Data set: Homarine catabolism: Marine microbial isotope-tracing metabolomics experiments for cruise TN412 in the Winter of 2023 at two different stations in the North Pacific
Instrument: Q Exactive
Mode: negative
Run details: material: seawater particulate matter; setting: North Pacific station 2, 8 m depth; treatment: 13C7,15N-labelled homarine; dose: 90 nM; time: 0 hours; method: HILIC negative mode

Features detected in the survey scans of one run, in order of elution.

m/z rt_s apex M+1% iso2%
108.019 49 1.7e5 - -
69.008 49 1.7e5 - -
135.055 49 1.1e5 - -
206.046 49 1.0e5 - -
64.018 49 4.9e4 - -
137.071 49 4.6e4 - -
243.100 49 4.5e4 - -
107.024 50 2.2e5 - -
108.056 50 1.7e5 - -
144.056 50 1.5e5 - -
162.078 50 1.1e5 - -
161.083 50 1.0e5 - -
108.039 50 9.4e4 - -
200.094 50 8.7e4 - -
98.035 50 7.2e4 - -
122.071 50 6.9e4 - -
117.091 50 6.0e4 - -
179.057 50 4.6e4 - -
119.035 50 4.4e4 - -
122.035 51 2.4e5 - -
119.024 51 1.1e5 - -
187.062 51 1.0e5 - -
134.059 51 7.5e4 - -
188.057 51 6.6e4 - -
142.040 51 6.5e4 - -
117.045 51 5.9e4 - -
196.062 51 5.7e4 - -
191.057 51 5.0e4 - -
176.082 51 4.9e4 - -
166.062 51 4.4e4 - -
200.057 51 4.2e4 - -
149.082 51 4.1e4 - -
140.046 52 6.2e4 - -
579.811 53 5.3e4 - -
114.935 54 4.7e4 - -
61.001 55 3.5e5 - -
170.996 55 5.9e4 - -
548.818 55 4.2e4 - -
61.004 56 6.6e4 - -
473.283 56 5.1e4 - -
